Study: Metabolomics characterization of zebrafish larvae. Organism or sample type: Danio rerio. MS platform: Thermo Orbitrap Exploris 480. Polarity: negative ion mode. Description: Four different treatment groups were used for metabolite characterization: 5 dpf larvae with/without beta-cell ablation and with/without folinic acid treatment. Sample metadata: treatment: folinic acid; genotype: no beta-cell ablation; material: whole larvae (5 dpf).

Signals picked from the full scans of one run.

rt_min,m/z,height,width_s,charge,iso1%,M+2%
3.94,163.040,5.8e4,10,-,-,-
3.94,460.992,5.5e4,14,-,-,-
3.95,358.017,3.5e5,8,-,-,-
3.95,466.294,2.2e5,6,1,24,-
3.95,661.054,7.4e4,20,-,-,-
3.95,839.338,6.4e4,8,-,-,-
3.95,74.940,6.3e4,16,-,-,-
3.96,80.975,5.1e5,7,-,-,-
3.96,659.057,1.5e5,22,-,-,-
3.96,695.333,1.0e5,8,-,-,-
3.96,785.003,8.0e4,10,-,-,-
3.96,104.986,7.2e4,16,-,-,-
3.97,70.946,3.1e5,14,-,-,-
3.97,508.341,2.1e5,9,1,27,-
3.97,328.484,1.0e5,9,-,-,-
3.97,837.506,9.3e4,15,-,-,-
3.97,497.659,9.0e4,5,-,-,-
3.97,490.489,6.9e4,9,-,-,-
3.97,783.006,6.7e4,7,-,-,-
3.97,496.993,6.3e4,9,-,-,-
3.97,517.990,6.1e4,10,-,-,-
3.97,489.491,5.8e4,12,-,-,-
3.98,140.976,3.5e5,9,-,-,-
3.98,142.973,3.5e5,9,-,-,-
3.98,195.976,3.1e5,8,-,-,-
3.98,72.943,3.1e5,15,-,-,-
3.98,193.979,2.0e5,10,-,-,-
3.98,889.517,1.8e5,18,-,-,-
3.98,87.973,1.7e5,8,-,-,-
3.98,838.006,1.6e5,8,2,88,-
3.98,197.973,1.4e5,9,-,-,-
3.98,144.970,1.4e5,8,-,-,-
3.98,499.656,1.2e5,7,-,-,-
3.98,462.989,1.1e5,8,-,-,-
3.98,498.990,1.0e5,7,-,-,-
3.98,498.325,1.0e5,10,-,-,-
3.98,89.970,9.9e4,16,-,-,-
3.98,840.003,9.5e4,10,-,-,-
3.98,838.672,9.1e4,10,3,91,-
3.98,330.481,8.7e4,9,-,-,-
3.98,694.667,8.4e4,12,-,-,-
3.98,463.988,8.4e4,8,-,-,-
3.98,464.986,8.4e4,13,-,-,-
3.98,301.983,8.3e4,10,-,-,-
3.98,836.675,8.2e4,9,3,128,-
3.98,784.338,7.6e4,12,-,-,-
3.98,785.668,7.5e4,5,-,-,-
3.98,427.654,7.0e4,7,-,-,-
3.98,801.340,7.0e4,6,-,-,-
3.98,354.986,6.9e4,8,-,-,-
3.98,303.980,6.8e4,8,-,-,-
3.98,461.991,6.6e4,8,-,-,-
3.98,357.981,6.3e4,8,-,-,-
3.98,125.946,6.2e4,10,-,-,-
3.98,428.319,6.1e4,9,-,-,-
3.98,515.992,6.0e4,9,-,-,-
3.98,331.480,6.0e4,10,-,-,-
3.98,123.949,5.9e4,8,-,-,-
3.99,82.972,2.6e5,9,-,-,-
3.99,203.056,1.8e5,16,-,-,-
3.99,99.926,9.9e4,13,-,-,-
3.99,694.002,9.5e4,10,-,-,-
3.99,356.983,8.2e4,9,-,-,-
3.99,500.987,6.7e4,7,-,-,-
3.99,766.004,6.6e4,5,-,-,-
3.99,697.329,5.9e4,8,-,-,-
3.99,802.670,5.8e4,9,-,-,-
4.01,80.975,5.1e5,5,-,-,-
4.01,94.991,1.2e5,20,-,-,-
4.01,839.513,7.8e4,16,-,-,-
4.01,96.988,5.9e4,14,-,-,-
4.01,660.057,5.6e4,19,-,-,-
4.02,186.114,3.7e5,18,1,11,-
4.02,441.081,2.8e5,12,1,20,33
4.02,329.483,1.2e5,9,-,-,-
4.02,836.009,1.2e5,9,-,-,-
4.02,355.984,8.3e4,9,-,-,-
4.03,72.943,2.7e5,3,-,-,-
4.03,124.991,2.5e5,3,-,-,-
4.03,286.003,1.2e5,6,-,-,-
4.03,252.073,9.3e4,6,-,-,-
4.03,190.039,7.1e4,41,-,-,-
4.03,783.672,6.7e4,10,-,-,-
4.03,500.322,5.7e4,9,-,-,-
4.03,551.994,5.5e4,7,-,-,-
4.04,343.072,2.0e5,7,1,25,-
4.04,177.023,7.4e4,28,-,-,-
4.05,862.515,1.2e5,12,1,59,-
4.05,890.520,7.7e4,18,-,-,-
4.05,302.034,6.6e4,5,-,-,-
4.06,153.998,5.9e4,3,-,-,-
4.07,332.045,5.0e5,6,1,15,-
4.07,79.030,3.5e5,5,-,-,-
4.07,94.925,3.3e5,13,-,-,-
4.07,87.020,1.8e5,5,-,-,-
4.07,183.056,1.6e5,5,-,-,-
4.07,145.014,1.0e5,12,-,-,-
4.07,329.055,8.8e4,4,-,-,-
4.07,71.014,7.5e4,6,-,-,-
4.07,156.005,7.1e4,4,-,-,-
